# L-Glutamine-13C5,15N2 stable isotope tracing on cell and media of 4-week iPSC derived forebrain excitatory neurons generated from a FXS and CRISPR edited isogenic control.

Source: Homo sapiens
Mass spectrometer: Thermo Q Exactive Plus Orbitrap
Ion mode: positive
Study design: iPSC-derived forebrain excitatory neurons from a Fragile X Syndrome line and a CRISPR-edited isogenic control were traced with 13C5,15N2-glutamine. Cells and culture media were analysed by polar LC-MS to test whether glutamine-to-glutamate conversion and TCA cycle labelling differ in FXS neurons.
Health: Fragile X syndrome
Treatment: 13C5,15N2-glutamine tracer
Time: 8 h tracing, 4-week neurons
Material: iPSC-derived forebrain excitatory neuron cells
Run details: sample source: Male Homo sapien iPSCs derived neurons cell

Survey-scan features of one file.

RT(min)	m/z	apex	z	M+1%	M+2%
2.85	163.112	6.8e4	-	-	-
2.85	126.075	6.2e4	-	-	-
2.85	265.155	5.7e4	-	-	-
2.85	189.132	4.9e4	-	-	-
2.85	219.124	4.8e4	-	-	-
2.85	94.046	4.7e4	-	-	-
2.88	147.055	1.6e5	-	-	-
2.88	175.087	1.3e5	-	-	-
2.88	144.113	6.1e4	-	-	-
2.88	136.112	4.5e4	-	-	-
2.90	220.010	1.3e5	-	-	-
2.90	158.165	4.5e4	-	-	-
2.92	206.139	5.7e5	1	13	-
2.92	224.114	4.5e5	1	11	-
2.92	111.067	8.7e4	-	-	-
2.92	192.088	5.7e4	-	-	-
2.92	192.102	5.5e4	-	-	-
2.92	339.264	5.1e4	-	-	-
2.92	134.118	4.8e4	-	-	-
2.92	130.106	4.7e4	-	-	-
2.95	103.132	6.1e4	-	-	-
2.95	200.165	4.3e4	-	-	-
2.97	161.071	5.5e5	-	-	-
2.97	128.791	4.2e4	-	-	-
3.00	262.129	6.2e4	-	-	-
3.00	217.127	6.0e4	-	-	-
3.02	181.108	7.4e5	-	-	-
3.02	154.072	7.6e4	-	-	-
3.02	287.124	6.0e4	-	-	-
3.02	212.165	6.0e4	-	-	-
3.04	269.150	2.0e5	-	-	-
3.04	146.154	6.4e4	-	-	-
3.04	541.166	5.4e4	-	-	-
3.04	240.143	4.9e4	-	-	-
3.07	234.134	6.0e5	1	14	-
3.07	358.091	3.8e5	-	-	-
3.07	124.052	2.0e5	-	-	-
3.07	73.085	6.8e4	-	-	-
3.07	211.108	6.5e4	-	-	-
3.07	126.128	5.6e4	-	-	-
